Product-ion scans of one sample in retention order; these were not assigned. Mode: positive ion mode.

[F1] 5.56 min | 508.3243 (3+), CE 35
133.0851, 39
147.3425, 17
147.3521, 30
147.3614, 34
147.3705, 29
147.3800, 24
173.4593, 42
177.1114, 48
221.1369, 19
231.0053, 20
322.9604, 17
454.2089, 17
491.4287, 100
612.3211, 20

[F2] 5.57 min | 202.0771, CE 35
57.2908, 3
71.2818, 3
76.2870, 3
76.9743, 3
78.8240, 3
95.7700, 3
101.1951, 3
121.8223, 3
123.5308, 3
135.3052, 4
172.0407, 3
173.4620, 13
186.6864, 3
202.0768, 100

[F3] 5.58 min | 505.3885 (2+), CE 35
133.0853, 68
173.4582, 100
177.1113, 31
181.4034, 11
221.1375, 13
222.7763, 12
262.8139, 10
362.2214, 19
362.7228, 16
444.9574, 12
466.0692, 12
547.3287, 15
570.5867, 10
970.6916, 12

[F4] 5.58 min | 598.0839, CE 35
89.0592, 97
124.1397, 29
133.0854, 100
133.9281, 32
172.0349, 29
283.1439, 31
286.9886, 33
372.4493, 32
452.2185, 33
591.8218, 37

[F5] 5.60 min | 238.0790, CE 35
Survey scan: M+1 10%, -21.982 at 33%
56.9230, 9
98.9197, 9
123.8569, 11
155.1229, 9
238.0788, 100

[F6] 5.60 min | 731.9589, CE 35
87.0441, 27
89.0599, 100
133.0863, 71
177.1120, 30
206.7675, 11
232.9830, 13
233.9036, 13
348.4306, 15
474.9908, 12
527.8548, 14
594.9897, 12
677.6128, 16

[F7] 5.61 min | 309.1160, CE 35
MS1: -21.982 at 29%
59.0488, 16
264.0944, 5
265.1258, 4
309.1158, 100

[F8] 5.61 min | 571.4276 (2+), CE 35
133.0853, 100
146.9603, 13
173.4637, 78
177.1113, 44
184.4192, 15
199.1244, 19
221.1376, 31
235.4854, 15
269.0710, 15
303.4683, 13
331.1380, 14
439.2489, 15
812.0492, 16
949.7134, 19

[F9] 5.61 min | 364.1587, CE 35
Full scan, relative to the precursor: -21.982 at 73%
151.0956, 10
217.1676, 9
288.3375, 9
364.1584, 100

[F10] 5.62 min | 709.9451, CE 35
83.0689, 13
87.0443, 40
89.0598, 100
133.0861, 59
155.0999, 13
177.1120, 16
186.7979, 14
241.1492, 12
267.2878, 13
311.9794, 12
496.2708, 25
552.3326, 18
603.7015, 13
664.4587, 34

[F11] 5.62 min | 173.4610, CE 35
53.0160, 94
66.9964, 74
68.0388, 79
81.9295, 84
97.9639, 93
118.8860, 98
134.1364, 100

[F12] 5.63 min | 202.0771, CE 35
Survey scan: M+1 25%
57.9593, 3
59.9928, 3
60.0208, 3
62.9321, 3
113.0532, 3
128.9815, 4
149.1548, 3
168.0024, 3
187.1955, 3
196.2370, 3
202.0769, 100

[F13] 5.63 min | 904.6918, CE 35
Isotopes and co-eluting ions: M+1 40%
116.8831, 58
122.9822, 56
133.0852, 95
168.9655, 59
175.8466, 73
196.7720, 58
217.9646, 68
327.0711, 80
374.3894, 72
475.2638, 69
507.1254, 100
648.8546, 84
807.2355, 77
888.6606, 85

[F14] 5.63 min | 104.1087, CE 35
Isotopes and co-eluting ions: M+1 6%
58.0648, 16
59.0726, 3
60.0805, 52
104.1065, 100

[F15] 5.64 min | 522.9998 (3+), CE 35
133.0853, 37
166.7344, 13
173.4575, 100
173.4672, 42
177.1115, 34
221.1381, 21
227.5798, 13
341.7137, 14
381.3150, 15
515.9077, 14
647.9329, 14
701.1772, 14
712.4636, 16
1384.5417, 17

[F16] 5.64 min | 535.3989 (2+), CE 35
117.0905, 44
133.0853, 100
147.3379, 39
147.3464, 36
147.3571, 57
147.3659, 54
173.4628, 62
177.1116, 73
221.1373, 41
233.7977, 37
363.7898, 40
384.4316, 39
418.8091, 38
618.3350, 36

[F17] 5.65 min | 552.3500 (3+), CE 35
173.4574, 54
173.4662, 27
177.1117, 44
221.1371, 28
375.0942, 28
413.6174, 24
535.4559, 100
563.4565, 26
601.6565, 27
888.4538, 26
1181.1566, 24
1222.3746, 30
1422.6683, 23
1443.1664, 25

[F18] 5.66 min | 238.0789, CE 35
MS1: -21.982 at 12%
60.8461, 8
64.4986, 9
74.4442, 8
77.2629, 7
81.5659, 8
88.2116, 7
100.2470, 7
105.3940, 7
173.4538, 14
173.4616, 54
173.4687, 10
177.1030, 8
180.4759, 8
238.0788, 100

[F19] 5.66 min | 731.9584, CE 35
87.0440, 27
89.0598, 100
109.0302, 14
133.0862, 43
166.9465, 13
177.1123, 17
202.9601, 13
290.3540, 16
399.8831, 16
427.4869, 12

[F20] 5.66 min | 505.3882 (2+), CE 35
133.0853, 100
147.3389, 27
147.3497, 27
147.3595, 40
147.3700, 35
147.3788, 27
173.4579, 36
173.4651, 25
275.5147, 28
362.7218, 39
602.3202, 29
688.4291, 27
708.0240, 25
708.3899, 27

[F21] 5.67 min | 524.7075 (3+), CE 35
133.0853, 28
140.7421, 9
151.3388, 12
173.4594, 100
192.0726, 11
221.1374, 16
222.3155, 12
282.1440, 15
283.4169, 14
382.6689, 11
507.4232, 37
695.0689, 12
1012.1708, 12
1047.7205, 14

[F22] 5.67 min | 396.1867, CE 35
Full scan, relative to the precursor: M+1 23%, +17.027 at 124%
98.0595, 31
103.8562, 29
140.0298, 32
157.1549, 33
169.0966, 53
184.8704, 28
197.0912, 80
239.0978, 31
254.1127, 100
314.3111, 28

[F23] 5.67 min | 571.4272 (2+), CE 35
117.0904, 20
133.0853, 100
173.4603, 52
174.2934, 13
177.1115, 67
185.0778, 13
221.1378, 25
221.6388, 15
377.6457, 16
428.7621, 19
429.2594, 15
489.2230, 14
555.4029, 20
974.6673, 16

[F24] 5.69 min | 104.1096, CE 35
58.0648, 17
59.0726, 4
60.0804, 64
104.1065, 100

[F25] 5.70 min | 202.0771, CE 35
99.9355, 3
134.0777, 3
164.0260, 3
202.0769, 100

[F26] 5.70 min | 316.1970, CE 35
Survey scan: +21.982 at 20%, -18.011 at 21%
70.0647, 35
82.9940, 20
92.0251, 19
100.0754, 27
112.0861, 19
130.0856, 22
172.1075, 37
250.9022, 20
316.1972, 100

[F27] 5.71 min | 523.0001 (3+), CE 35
133.0852, 89
146.5242, 21
169.1933, 24
173.4583, 100
177.1113, 82
199.1250, 24
222.5481, 25
230.8738, 27
231.8902, 26
266.7416, 28
282.1230, 24
347.4345, 27
458.3466, 30

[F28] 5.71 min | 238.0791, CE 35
120.9593, 14
164.9503, 14
194.8304, 16
238.0790, 100

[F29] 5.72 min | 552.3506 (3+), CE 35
169.3085, 15
173.4566, 100
173.4662, 64
177.1113, 37
199.1242, 18
221.1377, 22
224.9554, 15
228.1339, 15
373.6493, 16
392.5262, 18
535.4550, 60
828.5309, 18
927.1887, 18
1317.2914, 18

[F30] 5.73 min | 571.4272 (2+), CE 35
133.0851, 100
134.0886, 13
173.4604, 96
177.1113, 43
199.1248, 13
213.0264, 14
221.1375, 29
292.9219, 13
300.2375, 14
316.9065, 13
553.2835, 15
553.3317, 13
946.5916, 16
979.7073, 15

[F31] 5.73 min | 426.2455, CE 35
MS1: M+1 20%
70.0647, 84
93.8996, 59
106.0473, 66
115.0863, 100
191.0972, 62
289.1374, 59
321.9312, 70

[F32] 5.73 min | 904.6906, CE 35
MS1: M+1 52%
97.0240, 18
133.0854, 100
256.9015, 35
392.9192, 35
461.0236, 32
484.7234, 33
535.4581, 37
888.6586, 53

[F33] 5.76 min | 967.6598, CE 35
113.9511, 52
207.8892, 66
431.3923, 82
518.4141, 76
795.2836, 88
876.5529, 100

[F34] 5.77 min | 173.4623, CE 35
52.9412, 84
61.9117, 70
70.0648, 77
104.0202, 66
116.0701, 100

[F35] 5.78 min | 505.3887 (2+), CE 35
133.0852, 100
173.4636, 49
177.1113, 68
218.5571, 19
221.1369, 32
283.0242, 19
341.3418, 21
362.2215, 40
362.7246, 30
427.7776, 24
467.1375, 20
597.1984, 22
715.7025, 24
970.5297, 23

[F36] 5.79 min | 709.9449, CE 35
87.0443, 15
89.0599, 100
102.0356, 11
102.0677, 13
121.0210, 10
129.0406, 12
133.0862, 58
177.1120, 20
221.1387, 13
243.7609, 13
370.9662, 11
440.0465, 12
496.2708, 23
664.4593, 16

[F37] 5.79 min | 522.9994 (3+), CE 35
133.0851, 84
136.8823, 24
166.3789, 24
173.4547, 40
173.4638, 100
177.1112, 59
390.7251, 22
446.0325, 22
487.1718, 25
613.9816, 25
922.4962, 24
978.0674, 24
1101.6848, 24
1168.8992, 23

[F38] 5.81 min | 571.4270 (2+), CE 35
133.0852, 74
173.4584, 100
177.1112, 34
201.7325, 12
210.5465, 12
221.1370, 21
259.4536, 11
317.4290, 12
368.1742, 12
454.0470, 11
538.3182, 12
805.3882, 12
861.6625, 13
1056.2599, 12

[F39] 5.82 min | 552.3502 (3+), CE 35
152.1647, 12
173.4564, 100
173.4660, 81
174.4105, 11
177.1116, 36
193.6316, 15
200.0757, 13
221.1376, 43
280.8047, 15
356.2192, 13
463.0556, 12
535.4543, 39
1251.1090, 15
1332.3844, 15

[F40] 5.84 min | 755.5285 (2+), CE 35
133.0850, 56
173.4582, 100
176.4472, 20
225.7182, 18
250.1681, 20
252.3505, 18
373.0069, 21
462.7609, 20
806.3291, 23
937.2704, 23
1206.3724, 22
1311.0778, 26
1417.5931, 22
1474.2185, 26

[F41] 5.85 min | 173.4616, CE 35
54.0346, 54
55.9489, 64
63.0086, 57
70.0647, 62
91.8960, 56
116.0699, 100
128.9223, 57
148.1547, 55

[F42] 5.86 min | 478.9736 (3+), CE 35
133.0851, 88
168.9185, 20
173.4573, 100
173.4666, 56
177.1117, 42
178.2347, 21
199.1245, 28
211.7472, 24
226.0208, 23
267.9373, 24
285.9164, 24
720.9829, 25
974.6262, 27
1205.1157, 25

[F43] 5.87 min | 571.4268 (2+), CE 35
133.0852, 100
134.0887, 16
173.4641, 41
174.9141, 13
177.1111, 33
199.1241, 21
221.1374, 17
278.3067, 14
295.5511, 13
329.0753, 13
428.7647, 14
486.9780, 14
777.2897, 13
893.0161, 15

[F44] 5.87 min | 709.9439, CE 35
87.0442, 39
89.0599, 100
133.0862, 60
177.1126, 38
182.2056, 13
195.8506, 10
314.0436, 12
323.9475, 13
354.2948, 14
440.2779, 14
496.2705, 15
608.3970, 17

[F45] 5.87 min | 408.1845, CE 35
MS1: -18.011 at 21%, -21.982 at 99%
82.8908, 5
89.0592, 5
125.8390, 4
133.0853, 7
137.0517, 4
195.1217, 9
198.7695, 4
264.0944, 6
279.7823, 4
400.4016, 4
408.1843, 100

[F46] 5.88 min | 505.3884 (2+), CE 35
133.0851, 61
173.4634, 100
177.1114, 28
199.1235, 9
221.1375, 23
362.2206, 20
362.7231, 11
365.3158, 9
442.4595, 11
473.8761, 10
477.3273, 11
500.5155, 10
690.0507, 10
736.3691, 10

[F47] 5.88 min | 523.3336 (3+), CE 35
133.0853, 54
138.2898, 9
148.2885, 9
155.0421, 11
165.4950, 10
173.4632, 100
177.1115, 30
221.1373, 24
302.6845, 12
314.8020, 13
336.7183, 13
395.7362, 13
460.8430, 16
482.3376, 13

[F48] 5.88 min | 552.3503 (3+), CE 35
172.7535, 8
173.4538, 17
173.4630, 100
177.1112, 18
221.1373, 10
283.1736, 9
330.9399, 9
342.2645, 8
356.7645, 8
456.0807, 9
535.4543, 28
615.0700, 9
940.1783, 9
1019.9807, 10

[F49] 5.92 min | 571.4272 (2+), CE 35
133.0852, 100
147.3395, 17
147.3592, 27
147.3688, 21
173.4628, 34
177.1111, 39
178.1149, 16
199.1254, 15
221.1373, 26
229.1741, 17
248.8377, 19
270.1807, 16
428.7643, 17
461.6048, 15

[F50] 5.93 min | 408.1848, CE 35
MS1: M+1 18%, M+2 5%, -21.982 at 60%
89.0591, 3
105.0692, 3
180.8936, 2
195.1219, 4
203.7636, 2
207.2069, 2
229.1488, 2
264.0939, 4
289.9754, 2
363.1636, 4
369.9615, 2
397.3876, 2
408.1842, 100

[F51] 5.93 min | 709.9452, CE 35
82.0742, 9
87.0441, 25
89.0598, 100
129.9474, 10
133.0862, 61
142.0432, 10
177.1121, 14
221.1385, 12
341.3951, 9
349.3009, 10
374.1603, 11
496.2686, 12
608.3931, 11

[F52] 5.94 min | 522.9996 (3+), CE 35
133.0852, 59
173.4596, 100
177.1112, 38
199.1244, 15
207.1447, 10
221.1370, 21
229.4463, 11
251.6623, 11
262.5848, 10
306.3493, 11
325.1156, 11
332.8694, 10
354.4253, 13
791.0540, 14

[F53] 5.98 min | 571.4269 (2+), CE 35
133.0853, 85
173.4572, 100
173.4669, 35
177.1113, 28
221.1368, 20
221.6399, 21
428.7614, 18
461.1744, 14
631.2038, 16
704.8869, 15
720.1725, 16
724.4431, 20
789.1397, 16
949.7288, 20

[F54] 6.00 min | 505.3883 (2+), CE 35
133.0852, 100
173.4548, 27
173.4639, 97
177.1114, 36
221.1371, 52
243.1504, 17
274.1392, 15
362.2206, 45
362.7226, 26
503.3039, 19
548.3384, 18
630.6678, 17
679.4132, 19
833.0245, 17

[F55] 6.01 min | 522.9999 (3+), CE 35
133.0852, 100
173.4592, 97
177.1114, 61
199.1244, 28
221.1375, 47
243.1515, 24
249.2563, 20
252.9186, 24
343.7275, 26
349.0998, 24
400.5982, 20
968.4075, 23
1134.8438, 23
1385.3389, 22

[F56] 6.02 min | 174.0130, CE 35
101.1096, 90
110.0274, 79
113.0299, 80
128.1426, 98
156.0758, 100

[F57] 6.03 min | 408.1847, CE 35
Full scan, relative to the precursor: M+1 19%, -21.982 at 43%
71.9104, 2
89.0591, 3
92.0928, 2
167.2052, 2
177.0058, 2
195.1217, 3
209.7902, 2
285.7968, 2
292.1253, 5
348.1812, 2
363.1623, 6
408.1842, 100

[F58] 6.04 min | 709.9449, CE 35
87.0442, 31
89.0598, 100
133.0862, 68
177.1126, 31
221.1389, 11
227.8154, 7
259.0827, 7
260.9185, 7
444.8324, 9
495.2676, 7
664.4603, 10

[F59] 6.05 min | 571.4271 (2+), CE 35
121.1575, 14
133.0854, 59
144.9839, 17
163.7409, 16
173.4588, 100
177.1115, 38
178.2705, 18
199.1245, 24
221.6385, 22
226.2746, 19
252.1268, 20
304.0665, 24
449.2098, 20
451.1499, 23

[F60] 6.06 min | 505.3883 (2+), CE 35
133.0853, 70
173.4592, 100
173.4683, 21
177.1112, 33
221.1375, 24
243.1508, 22
359.7162, 12
362.2198, 15
547.3317, 14
591.2667, 12
591.3546, 18
595.4996, 15
753.8124, 14
755.8130, 13

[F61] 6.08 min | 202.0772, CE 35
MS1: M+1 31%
139.9491, 4
156.1332, 3
187.7950, 4
202.0770, 100

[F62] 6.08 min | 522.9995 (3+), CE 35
133.0852, 86
173.4548, 57
173.4649, 100
177.1111, 49
221.1369, 24
243.1505, 32
311.5087, 18
477.5801, 17
499.2264, 18
572.6129, 20
716.8039, 17
1064.5414, 19
1360.6239, 18
1516.7159, 20

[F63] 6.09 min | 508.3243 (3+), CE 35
133.0853, 100
173.4562, 52
173.4654, 59
177.1115, 73
199.1241, 28
221.1376, 38
425.5298, 23
491.4298, 77
533.6438, 22
793.5496, 22
1057.7594, 24
1174.6963, 24
1249.3730, 26
1332.3763, 24

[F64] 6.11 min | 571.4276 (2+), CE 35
133.0851, 100
147.3475, 19
147.3577, 28
147.3675, 17
147.3784, 16
173.4623, 25
177.1113, 33
178.1138, 17
199.1244, 17
400.3473, 17
428.7636, 17
563.4160, 18
609.9911, 18
759.8231, 16

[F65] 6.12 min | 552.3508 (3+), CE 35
173.4618, 100
177.1114, 22
199.1243, 7
220.3951, 6
221.1374, 8
228.1364, 9
265.1622, 7
277.9523, 7
302.6069, 7
410.8226, 7
535.4538, 24
611.9722, 8
972.5472, 8
1343.6829, 11

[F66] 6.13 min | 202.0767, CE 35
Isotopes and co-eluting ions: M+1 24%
86.0596, 4
98.0316, 3
102.0907, 3
120.1281, 3
129.1386, 3
131.0807, 4
135.8379, 4
140.0048, 3
202.0768, 100

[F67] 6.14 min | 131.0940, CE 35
60.0553, 5
70.0647, 44
71.0681, 100
72.0521, 10
86.0596, 5
113.0897, 6

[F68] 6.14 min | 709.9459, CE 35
87.0442, 29
89.0598, 100
93.0597, 8
133.0863, 60
177.1127, 26
295.6896, 7
424.7042, 9
474.5474, 8
664.4587, 10

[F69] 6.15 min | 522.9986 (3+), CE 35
133.0853, 100
173.4555, 57
173.4650, 92
177.1113, 52
199.1243, 46
201.4809, 14
220.1527, 15
221.1370, 34
238.6023, 13
292.7210, 16
738.8734, 16
772.2906, 19
1492.6803, 17

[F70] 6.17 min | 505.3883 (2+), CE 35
133.0853, 73
155.0985, 14
173.4535, 21
173.4630, 100
177.1112, 42
221.1375, 22
266.4931, 13
267.9276, 14
271.0740, 15
362.2209, 27
389.2392, 16
390.2203, 13
523.1694, 15
547.3312, 18

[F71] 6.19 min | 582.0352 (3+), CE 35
173.4582, 100
173.4697, 29
177.1113, 71
221.1373, 34
243.1481, 18
269.1755, 18
293.9081, 18
348.8612, 18
364.9232, 18
391.1715, 18
415.2589, 18
425.3168, 18
488.1112, 17
537.5337, 31

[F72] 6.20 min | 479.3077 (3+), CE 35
133.0851, 42
136.2855, 13
170.2316, 12
171.9207, 12
173.4634, 100
177.1110, 26
197.5294, 13
244.0277, 14
264.3952, 15
291.4337, 14
333.4395, 12
344.3715, 13
685.7881, 13
720.0676, 16

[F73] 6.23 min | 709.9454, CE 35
87.0441, 29
89.0598, 100
117.0911, 13
133.0862, 60
166.9154, 10
177.1131, 28
210.8905, 10
221.1385, 17
304.7213, 10
496.2692, 17
552.9631, 10
613.1343, 10

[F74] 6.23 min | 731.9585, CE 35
87.0442, 22
89.0598, 100
133.0862, 62
137.9299, 8
177.1122, 14
199.1254, 9
237.8603, 7
263.2475, 9
298.0644, 7
352.7297, 8
408.1971, 8
418.7861, 7
459.2851, 10

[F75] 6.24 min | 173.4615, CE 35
68.9676, 31
71.4397, 25
81.9027, 34
90.0478, 30
92.3568, 28
100.6296, 26
104.3364, 28
107.4698, 31
108.4069, 28
173.4627, 100

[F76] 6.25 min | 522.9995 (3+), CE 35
133.0852, 100
147.3419, 19
147.3512, 22
147.3598, 30
147.3687, 20
147.3772, 20
147.3857, 18
173.4566, 20
173.4640, 18
177.1112, 56
199.1246, 21
393.3908, 17
643.2593, 16
1553.0200, 16

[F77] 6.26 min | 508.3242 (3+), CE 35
133.0852, 100
157.0538, 13
173.4607, 56
177.1113, 54
205.2167, 12
226.2035, 14
243.1498, 13
424.9151, 14
448.2755, 14
491.4307, 41
633.2814, 15
721.9110, 14
834.0598, 15
931.1088, 14

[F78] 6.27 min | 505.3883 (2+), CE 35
133.0852, 100
147.3337, 16
147.3437, 19
147.3524, 29
147.3632, 35
147.3723, 21
173.4583, 31
177.1112, 54
348.3442, 18
357.2871, 18
362.2213, 45
547.3328, 22
600.5529, 18
605.6802, 23

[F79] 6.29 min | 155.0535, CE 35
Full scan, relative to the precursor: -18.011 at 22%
58.0648, 70
65.0079, 41
73.0635, 43
85.0755, 100
88.8965, 38
102.1277, 39
112.0864, 55
117.0808, 44
155.0534, 45

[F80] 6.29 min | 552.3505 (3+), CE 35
173.4605, 61
177.1112, 100
199.1247, 40
221.1374, 81
265.1646, 18
337.4052, 19
353.6079, 19
354.5817, 18
397.2378, 19
420.5220, 19
535.4558, 73
574.2598, 22
1026.0332, 21
1649.4951, 21

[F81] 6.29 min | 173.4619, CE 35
53.0515, 85
84.8908, 78
114.0907, 100
150.8312, 87

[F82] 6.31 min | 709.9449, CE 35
87.0441, 27
89.0598, 100
97.0736, 5
99.8552, 5
133.0861, 68
134.9147, 7
177.1125, 32
199.1253, 12
204.9475, 6
221.1384, 14
493.1149, 6
495.2686, 6
496.2700, 9
664.4537, 8

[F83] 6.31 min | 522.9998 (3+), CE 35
133.0851, 69
155.0980, 13
173.4616, 100
177.1112, 43
199.1245, 16
221.1371, 29
221.6383, 10
243.1512, 12
269.6781, 11
289.2625, 11
393.3840, 11
463.3776, 12
562.3693, 11
757.7734, 13

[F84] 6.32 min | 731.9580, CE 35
84.9316, 7
87.0441, 26
89.0598, 100
113.0601, 6
133.0862, 67
177.1125, 21
277.6989, 7

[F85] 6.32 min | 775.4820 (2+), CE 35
133.0851, 100
147.3354, 12
147.3439, 17
147.3534, 25
147.3627, 21
147.3710, 19
147.3801, 13
173.4612, 26
177.1114, 26
221.1372, 14
230.1476, 14
775.4786, 17
854.2675, 14
1048.9728, 17

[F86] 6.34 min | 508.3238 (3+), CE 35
133.0853, 100
173.4628, 14
177.1115, 44
199.1242, 13
213.7132, 10
221.1373, 34
239.1472, 12
353.2154, 14
362.3116, 11
389.5316, 10
491.4293, 25
540.9462, 11
736.1741, 11
789.7488, 10

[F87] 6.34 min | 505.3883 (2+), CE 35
133.0803, 14
133.0852, 100
157.0767, 11
173.4610, 27
177.1111, 35
204.2202, 13
221.1370, 17
267.6391, 12
293.1320, 13
356.8668, 14
502.1979, 14
529.1070, 13
532.7918, 13
591.3532, 19

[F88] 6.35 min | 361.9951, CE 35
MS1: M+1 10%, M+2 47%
71.0420, 8
138.9920, 100
162.0080, 19
169.9688, 35
185.0363, 8
193.9799, 72
209.0033, 38
210.0112, 61
267.8153, 7
272.3045, 9

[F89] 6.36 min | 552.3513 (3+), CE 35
173.4551, 48
173.4644, 100
177.1113, 91
199.1243, 25
221.1376, 49
265.1652, 18
283.1744, 30
293.4276, 17
309.1901, 28
380.9123, 17
494.1814, 17
535.4561, 48
679.4109, 17
990.4877, 17

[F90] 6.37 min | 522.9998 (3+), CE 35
133.0852, 100
147.3307, 18
147.3391, 20
147.3474, 24
147.3564, 29
147.3650, 29
147.3740, 23
173.4616, 25
177.1113, 77
199.1242, 30
221.1375, 47
282.0995, 26
297.7861, 17
652.4050, 18

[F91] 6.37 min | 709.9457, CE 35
87.0415, 8
87.0442, 29
89.0598, 100
117.0913, 8
133.0862, 85
177.1127, 27
199.1254, 11
202.7953, 8
223.0735, 8
346.1906, 8
415.2548, 9
496.2683, 16
582.2221, 9
699.6363, 8

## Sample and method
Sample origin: Homo sapiens
MS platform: Obitrap ID-X Tribrid
Study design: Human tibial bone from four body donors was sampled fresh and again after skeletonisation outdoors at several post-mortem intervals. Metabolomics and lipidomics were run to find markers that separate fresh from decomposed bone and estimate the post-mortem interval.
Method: HILIC, positive ESI, metabolomics
Material: tibial bone
Time: 2-10 days (fresh, pre-placement)
Decomposition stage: Fresh
Clinical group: deceased body donor
Dataset: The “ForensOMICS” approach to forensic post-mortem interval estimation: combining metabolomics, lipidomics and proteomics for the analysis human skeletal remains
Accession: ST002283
